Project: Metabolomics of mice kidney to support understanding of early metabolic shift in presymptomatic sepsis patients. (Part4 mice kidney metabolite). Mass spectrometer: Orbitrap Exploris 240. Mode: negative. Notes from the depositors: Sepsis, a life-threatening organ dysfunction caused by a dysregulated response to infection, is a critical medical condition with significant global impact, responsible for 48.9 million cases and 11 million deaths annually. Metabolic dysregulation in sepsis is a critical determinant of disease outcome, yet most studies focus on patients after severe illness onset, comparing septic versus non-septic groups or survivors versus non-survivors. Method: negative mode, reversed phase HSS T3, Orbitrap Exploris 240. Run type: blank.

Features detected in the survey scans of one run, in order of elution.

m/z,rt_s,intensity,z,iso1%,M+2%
591.762,743,3.2e4,-,-,-
523.814,743,2.8e4,-,-,-
220.896,743,2.7e4,-,-,-
464.163,744,3.1e4,-,-,-
254.891,744,2.8e4,-,-,-
573.789,745,4.8e4,-,-,-
215.846,745,3.7e4,-,-,-
357.922,745,4.4e4,-,-,-
251.852,745,4.4e4,-,-,-
155.866,745,2.6e4,-,-,-
157.863,746,5.2e4,-,-,-
474.192,746,5.1e4,-,-,-
557.871,746,4.1e4,-,-,-
256.868,746,4.0e4,-,-,-
650.868,746,3.4e4,-,-,-
261.881,746,2.7e4,-,-,-
202.867,747,5.1e4,-,-,-
181.862,747,4.9e4,-,-,-
310.842,747,4.8e4,-,-,-
307.893,747,4.3e4,-,-,-
544.819,747,3.2e4,-,-,-
437.814,747,2.9e4,-,-,-
175.962,747,8.8e4,-,-,-
500.785,747,8.7e4,-,-,-
530.805,747,7.4e4,-,-,-
197.902,747,6.4e4,-,-,-
262.858,747,5.5e4,-,-,-
353.856,747,5.2e4,-,-,-
280.869,747,4.7e4,-,-,-
89.941,747,4.6e4,-,-,-
130.984,747,3.9e4,-,-,-
175.925,747,3.5e4,-,-,-
624.803,747,3.3e4,-,-,-
218.952,747,3.2e4,-,-,-
526.809,747,3.0e4,-,-,-
190.923,747,3.0e4,-,-,-
136.906,747,2.9e4,-,-,-
287.939,747,2.9e4,-,-,-
336.879,747,2.7e4,-,-,-
285.853,748,4.6e4,-,-,-
657.749,748,4.0e4,-,-,-
219.845,748,3.1e4,-,-,-
493.820,748,2.7e4,-,-,-
657.717,749,4.7e4,-,-,-
306.925,749,4.2e4,-,-,-
583.810,749,4.0e4,-,-,-
654.720,749,4.0e4,-,-,-
673.705,749,3.9e4,-,-,-
342.825,749,3.9e4,-,-,-
215.922,749,3.9e4,-,-,-
147.935,749,3.8e4,-,-,-
305.870,749,3.6e4,-,-,-
141.936,749,3.1e4,-,-,-
146.927,749,3.1e4,-,-,-
311.843,749,3.1e4,-,-,-
245.856,749,3.0e4,-,-,-
200.852,749,3.2e4,-,-,-
257.920,749,2.9e4,-,-,-
113.926,749,2.6e4,-,-,-
142.925,749,2.4e4,-,-,-
212.921,750,4.3e4,-,-,-
325.907,750,3.5e4,-,-,-
215.882,750,3.1e4,-,-,-
228.897,751,3.3e4,-,-,-
231.871,751,3.3e4,-,-,-
552.794,751,3.0e4,-,-,-
278.889,751,2.5e4,-,-,-
455.786,751,3.3e4,-,-,-
624.706,751,2.7e4,-,-,-
189.940,751,2.5e4,-,-,-
604.793,752,4.0e4,-,-,-
482.811,752,4.0e4,-,-,-
297.925,752,3.0e4,-,-,-
384.874,752,2.9e4,-,-,-
167.924,752,2.6e4,-,-,-
462.877,753,5.9e4,-,-,-
202.929,753,4.9e4,-,-,-
310.858,753,4.9e4,-,-,-
136.984,753,3.7e4,-,-,-
519.777,753,3.6e4,-,-,-
230.905,753,3.3e4,-,-,-
396.877,753,3.0e4,-,-,-
292.883,753,4.1e4,-,-,-
544.819,753,3.9e4,-,-,-
319.890,753,3.2e4,-,-,-
305.861,753,3.0e4,-,-,-
591.761,753,2.7e4,-,-,-
605.756,753,2.5e4,-,-,-
470.838,754,4.4e4,-,-,-
302.874,754,4.1e4,-,-,-
186.934,754,3.2e4,-,-,-
321.872,754,3.2e4,-,-,-
265.148,754,3.1e4,-,-,-
644.851,754,2.9e4,-,-,-
622.760,754,2.8e4,-,-,-
672.780,754,2.8e4,-,-,-
100.937,755,7.6e4,-,-,-
199.899,755,4.5e4,-,-,-
349.859,755,3.0e4,-,-,-
187.889,755,2.7e4,-,-,-
437.814,755,3.0e4,-,-,-
236.879,755,2.9e4,-,-,-
209.919,756,4.4e4,-,-,-
688.752,756,3.6e4,-,-,-
92.920,756,3.5e4,-,-,-
203.074,756,2.9e4,-,-,-
307.893,757,5.3e4,-,-,-
117.929,757,4.3e4,-,-,-
144.909,757,4.0e4,-,-,-
248.805,757,4.0e4,-,-,-
257.920,757,2.8e4,-,-,-
611.717,757,4.7e4,-,-,-
686.752,757,4.1e4,-,-,-
747.691,757,3.4e4,-,-,-
254.891,757,3.1e4,-,-,-
678.795,757,2.6e4,-,-,-
463.890,757,2.6e4,-,-,-
110.976,758,4.0e4,-,-,-
172.909,758,3.9e4,-,-,-
83.952,758,3.8e4,-,-,-
478.777,758,3.6e4,-,-,-
191.946,758,2.8e4,-,-,-
203.844,758,2.8e4,-,-,-
270.971,758,2.7e4,-,-,-
344.864,758,2.7e4,-,-,-
162.934,759,5.6e4,-,-,-
292.869,759,4.3e4,-,-,-
393.894,759,3.5e4,-,-,-
146.884,759,3.2e4,-,-,-
630.764,759,2.7e4,-,-,-
157.968,759,2.7e4,-,-,-
305.861,759,2.6e4,-,-,-
515.779,759,2.4e4,-,-,-
153.869,760,5.4e4,-,-,-
480.811,760,3.8e4,-,-,-
191.932,760,3.7e4,-,-,-
128.871,760,2.8e4,-,-,-
236.920,760,2.5e4,-,-,-
436.132,760,4.3e4,-,-,-
148.939,760,2.8e4,-,-,-
161.894,761,4.9e4,-,-,-
230.905,761,2.8e4,-,-,-
312.172,762,4.1e4,-,-,-
489.826,762,2.9e4,-,-,-
294.880,762,2.8e4,-,-,-
223.901,762,1.1e5,-,-,-
462.878,762,5.5e4,-,-,-
251.852,762,3.8e4,-,-,-
301.815,763,4.4e4,-,-,-
149.004,763,3.2e4,-,-,-
594.837,763,3.2e4,-,-,-
248.922,763,2.7e4,-,-,-
407.879,763,2.3e4,-,-,-
195.855,764,3.8e4,-,-,-
531.756,764,3.0e4,-,-,-
251.938,764,3.0e4,-,-,-
398.887,764,4.1e4,-,-,-
176.949,764,3.3e4,-,-,-
146.884,764,3.3e4,-,-,-
187.861,764,3.1e4,-,-,-
218.860,764,2.8e4,-,-,-
237.959,765,3.1e4,-,-,-
349.903,765,2.9e4,-,-,-
524.775,765,2.9e4,-,-,-
191.946,766,3.5e4,-,-,-
155.866,766,3.0e4,-,-,-
136.863,766,5.2e4,-,-,-
202.867,766,4.0e4,-,-,-
544.820,766,3.1e4,-,-,-
306.908,766,2.8e4,-,-,-
384.874,766,2.7e4,-,-,-
92.920,766,2.6e4,-,-,-
147.935,766,2.6e4,-,-,-
218.952,766,2.5e4,-,-,-
121.923,767,4.4e4,-,-,-
266.919,767,4.3e4,-,-,-
297.827,767,3.5e4,-,-,-
460.857,767,3.4e4,-,-,-
265.148,767,3.2e4,-,-,-
311.843,767,2.8e4,-,-,-
335.881,767,2.7e4,-,-,-
266.896,767,2.6e4,-,-,-
184.890,767,2.3e4,-,-,-
334.907,768,3.2e4,-,-,-
121.913,768,3.0e4,-,-,-
245.856,768,2.3e4,-,-,-
686.752,770,5.3e4,-,-,-
128.950,770,3.7e4,-,-,-
747.692,770,3.6e4,-,-,-
220.896,770,3.4e4,-,-,-
254.891,770,3.2e4,-,-,-
174.961,771,2.8e4,-,-,-
610.810,772,4.0e4,-,-,-
141.936,772,3.2e4,-,-,-
181.907,772,2.8e4,-,-,-
189.940,772,2.6e4,-,-,-
654.806,772,2.5e4,-,-,-
473.836,772,4.1e4,-,-,-
215.846,772,3.7e4,-,-,-
181.862,772,3.2e4,-,-,-
676.797,773,4.6e4,-,-,-
344.864,773,3.1e4,-,-,-
463.891,773,3.1e4,-,-,-
622.706,773,2.8e4,-,-,-
679.705,773,2.6e4,-,-,-
388.889,773,2.5e4,-,-,-
292.869,773,2.4e4,-,-,-
369.877,774,4.3e4,-,-,-
75.009,774,3.5e4,-,-,-
650.868,774,3.0e4,-,-,-
336.879,774,2.5e4,-,-,-
248.922,774,2.4e4,-,-,-
171.879,774,4.1e4,-,-,-
480.811,774,3.7e4,-,-,-
306.924,774,3.3e4,-,-,-
554.719,774,3.1e4,-,-,-
583.810,774,3.0e4,-,-,-
518.831,774,3.0e4,-,-,-
117.913,774,2.7e4,-,-,-
212.882,774,2.6e4,-,-,-
215.882,774,2.3e4,-,-,-
153.900,775,4.5e4,-,-,-
611.717,775,3.5e4,-,-,-
218.952,775,2.8e4,-,-,-
624.803,776,3.2e4,-,-,-
641.777,776,2.7e4,-,-,-
673.706,776,2.3e4,-,-,-
398.141,776,4.6e4,-,-,-
383.189,776,3.2e4,-,-,-
231.939,776,2.6e4,-,-,-
384.874,777,3.6e4,-,-,-
215.922,777,3.6e4,-,-,-
237.824,777,3.5e4,-,-,-
172.909,777,3.4e4,-,-,-
191.932,777,3.3e4,-,-,-
462.877,778,6.9e4,-,-,-
110.976,778,5.0e4,-,-,-
136.863,778,4.1e4,-,-,-
102.957,778,3.5e4,-,-,-
305.860,778,2.9e4,-,-,-
524.775,778,2.8e4,-,-,-
147.939,778,2.8e4,-,-,-
159.869,778,5.2e4,-,-,-
164.897,778,3.6e4,-,-,-
311.843,778,3.4e4,-,-,-
489.827,778,3.1e4,-,-,-
244.884,778,2.9e4,-,-,-
231.871,778,2.7e4,-,-,-
478.777,779,4.3e4,-,-,-
594.837,779,3.3e4,-,-,-
248.805,779,2.8e4,-,-,-
294.880,780,3.2e4,-,-,-
166.994,780,2.9e4,-,-,-
202.857,780,2.8e4,-,-,-
474.192,780,6.9e4,-,-,-
477.141,780,4.7e4,-,-,-
414.851,780,4.0e4,-,-,-
688.752,780,3.9e4,-,-,-
290.890,780,3.3e4,-,-,-
654.720,781,3.6e4,-,-,-
212.921,781,3.5e4,-,-,-
200.852,781,3.4e4,-,-,-
173.955,781,2.8e4,-,-,-
302.874,782,4.1e4,-,-,-
411.880,782,4.1e4,-,-,-
466.161,782,3.4e4,-,-,-
136.905,782,2.8e4,-,-,-
215.882,782,2.8e4,-,-,-
100.938,783,4.2e4,-,-,-
210.916,783,3.9e4,-,-,-
256.868,783,3.3e4,-,-,-
218.868,783,3.1e4,-,-,-
182.902,784,2.5e4,-,-,-
321.872,784,3.0e4,-,-,-
254.891,784,2.6e4,-,-,-
124.891,785,5.6e4,-,-,-
202.867,785,4.0e4,-,-,-
212.920,785,3.6e4,-,-,-
554.719,785,3.6e4,-,-,-
147.935,785,3.5e4,-,-,-
525.771,785,3.5e4,-,-,-
243.809,785,3.4e4,-,-,-
306.925,785,3.3e4,-,-,-
588.821,785,3.2e4,-,-,-
292.869,785,3.2e4,-,-,-
526.809,785,2.6e4,-,-,-
195.811,786,4.5e4,-,-,-
688.752,786,3.7e4,-,-,-
488.777,786,2.8e4,-,-,-
146.927,786,2.7e4,-,-,-
100.929,786,4.8e4,-,-,-
212.921,786,4.7e4,-,-,-
185.911,786,4.0e4,-,-,-
248.805,786,4.0e4,-,-,-
530.805,786,4.0e4,-,-,-
622.762,786,3.7e4,-,-,-
334.907,786,3.1e4,-,-,-
480.811,786,2.9e4,-,-,-
217.872,786,2.7e4,-,-,-
160.893,787,2.9e4,-,-,-
437.814,787,2.9e4,-,-,-
519.777,787,2.6e4,-,-,-
276.896,788,3.6e4,-,-,-
242.839,788,2.8e4,-,-,-
202.857,788,2.6e4,-,-,-
396.877,788,3.1e4,-,-,-
172.909,788,2.9e4,-,-,-
110.976,789,3.0e4,-,-,-
195.874,789,2.9e4,-,-,-
141.936,789,2.7e4,-,-,-
190.888,789,4.6e4,-,-,-
524.775,789,3.3e4,-,-,-
186.934,789,3.3e4,-,-,-
557.815,789,3.1e4,-,-,-
507.800,789,3.0e4,-,-,-
230.905,789,2.6e4,-,-,-
451.808,790,4.2e4,-,-,-
624.754,790,4.2e4,-,-,-
189.940,790,2.7e4,-,-,-
218.860,790,2.6e4,-,-,-
215.846,790,2.5e4,-,-,-
344.864,791,3.5e4,-,-,-
793.690,791,3.4e4,-,-,-
544.819,791,3.3e4,-,-,-
591.761,791,2.8e4,-,-,-
678.795,791,2.5e4,-,-,-
197.890,791,5.9e4,-,-,-
462.877,791,4.5e4,-,-,-
311.843,791,4.2e4,-,-,-
136.863,791,3.5e4,-,-,-
182.902,791,3.0e4,-,-,-
129.939,791,2.9e4,-,-,-
167.924,791,2.9e4,-,-,-
304.909,792,4.8e4,-,-,-
433.872,792,3.5e4,-,-,-
641.778,792,3.2e4,-,-,-
518.832,793,3.4e4,-,-,-
305.860,793,3.2e4,-,-,-
493.819,793,2.8e4,-,-,-
455.786,793,3.7e4,-,-,-
588.898,793,2.6e4,-,-,-
520.910,794,4.2e4,-,-,-
654.806,794,3.5e4,-,-,-
155.866,794,3.5e4,-,-,-
482.811,794,3.4e4,-,-,-
242.914,794,2.5e4,-,-,-
644.850,795,4.0e4,-,-,-
172.909,795,3.4e4,-,-,-
202.929,795,4.2e4,-,-,-
686.751,795,3.9e4,-,-,-
657.750,795,3.0e4,-,-,-
256.868,795,2.7e4,-,-,-
516.823,795,2.6e4,-,-,-
236.920,795,2.5e4,-,-,-
624.706,795,2.2e4,-,-,-
142.925,796,2.9e4,-,-,-
460.857,796,2.7e4,-,-,-
215.973,796,2.6e4,-,-,-
322.888,797,6.3e4,-,-,-
301.815,797,4.9e4,-,-,-
100.929,797,3.6e4,-,-,-
130.984,797,3.5e4,-,-,-
200.852,797,3.4e4,-,-,-
83.952,797,3.0e4,-,-,-
215.846,797,2.8e4,-,-,-
203.074,797,2.6e4,-,-,-
248.922,797,4.1e4,-,-,-
554.720,797,4.0e4,-,-,-
248.805,797,3.6e4,-,-,-
181.907,797,3.1e4,-,-,-
173.963,797,2.8e4,-,-,-
186.114,797,2.7e4,-,-,-
665.777,797,2.5e4,-,-,-
583.810,798,3.4e4,-,-,-
274.859,799,5.1e4,-,-,-
471.837,799,3.9e4,-,-,-
270.971,799,3.0e4,-,-,-
393.894,799,3.5e4,-,-,-
216.870,799,3.5e4,-,-,-
136.905,799,3.0e4,-,-,-
167.924,799,2.5e4,-,-,-
98.907,800,3.2e4,-,-,-
212.882,800,3.1e4,-,-,-
276.896,800,2.3e4,-,-,-
319.890,801,3.4e4,-,-,-
292.869,801,3.4e4,-,-,-
455.786,801,2.9e4,-,-,-
526.810,801,2.8e4,-,-,-
195.874,801,2.7e4,-,-,-
321.872,801,2.7e4,-,-,-
219.845,801,2.7e4,-,-,-
525.771,801,4.0e4,-,-,-
126.874,801,3.7e4,-,-,-
191.946,801,3.1e4,-,-,-
344.864,801,2.8e4,-,-,-
199.899,802,5.5e4,-,-,-
202.867,802,4.4e4,-,-,-
369.877,802,3.8e4,-,-,-
644.851,802,3.4e4,-,-,-
146.884,802,3.3e4,-,-,-
